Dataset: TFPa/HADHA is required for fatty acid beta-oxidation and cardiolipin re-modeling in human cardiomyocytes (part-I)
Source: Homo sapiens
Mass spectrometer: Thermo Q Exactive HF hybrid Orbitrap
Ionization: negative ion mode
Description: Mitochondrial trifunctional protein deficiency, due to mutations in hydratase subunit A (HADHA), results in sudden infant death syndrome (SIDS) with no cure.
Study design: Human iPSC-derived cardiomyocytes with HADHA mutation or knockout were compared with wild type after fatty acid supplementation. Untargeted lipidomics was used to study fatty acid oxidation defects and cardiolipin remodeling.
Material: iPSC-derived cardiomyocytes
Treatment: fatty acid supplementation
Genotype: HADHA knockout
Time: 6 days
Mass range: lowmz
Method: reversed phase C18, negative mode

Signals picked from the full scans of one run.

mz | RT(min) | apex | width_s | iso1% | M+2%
322.9552 | 0.44 | 1.4e5 | 2 | - | -
203.0820 | 0.45 | 7.0e5 | 5 | - | -
259.0975 | 0.45 | 6.5e5 | 3 | - | -
174.0552 | 0.45 | 5.8e5 | 3 | - | -
115.9195 | 0.45 | 5.7e5 | 4 | - | -
116.9333 | 0.45 | 4.3e5 | 4 | - | -
198.1129 | 0.45 | 4.0e5 | 4 | - | -
233.0025 | 0.45 | 3.6e5 | 2 | - | -
159.0554 | 0.45 | 3.4e5 | 2 | - | -
122.0348 | 0.45 | 3.1e5 | 11 | - | -
232.0589 | 0.45 | 2.8e5 | 3 | - | -
200.1285 | 0.45 | 2.6e5 | 4 | - | -
255.0096 | 0.45 | 2.2e5 | 2 | - | -
146.0237 | 0.45 | 1.9e5 | 4 | - | -
406.2448 | 0.45 | 1.6e5 | 3 | - | -
133.0509 | 0.45 | 1.5e5 | 4 | - | -
277.1227 | 0.45 | 1.5e5 | 3 | - | -
245.0023 | 0.45 | 1.4e5 | 2 | - | -
395.1498 | 0.45 | 1.4e5 | 2 | - | -
123.0439 | 0.46 | 3.6e5 | 3 | - | -
151.0390 | 0.46 | 1.8e5 | 4 | - | -
136.0505 | 0.46 | 1.7e5 | 11 | - | -
289.0869 | 0.46 | 1.6e5 | 2 | - | -
212.0489 | 0.46 | 1.4e5 | 4 | - | -
333.0915 | 0.46 | 1.4e5 | 2 | - | -
229.0866 | 0.46 | 8.4e5 | 4 | 17 | -
110.0348 | 0.46 | 1.5e5 | 3 | - | -
203.0569 | 0.46 | 1.3e5 | 4 | - | -
212.9279 | 0.46 | 1.3e5 | 7 | - | -
163.0326 | 0.47 | 9.6e5 | 3 | - | -
164.0456 | 0.47 | 5.6e5 | 4 | - | -
374.2550 | 0.47 | 4.6e5 | 3 | - | -
390.2499 | 0.47 | 3.9e5 | 3 | - | -
335.1289 | 0.47 | 3.4e5 | 3 | - | -
131.0603 | 0.47 | 3.0e5 | 3 | - | -
144.0444 | 0.47 | 2.9e5 | 2 | - | -
135.0441 | 0.47 | 2.5e5 | 3 | - | -
262.9763 | 0.47 | 1.9e5 | 4 | - | -
179.0276 | 0.47 | 1.5e5 | 2 | - | -
201.1238 | 0.47 | 1.5e5 | 3 | - | -
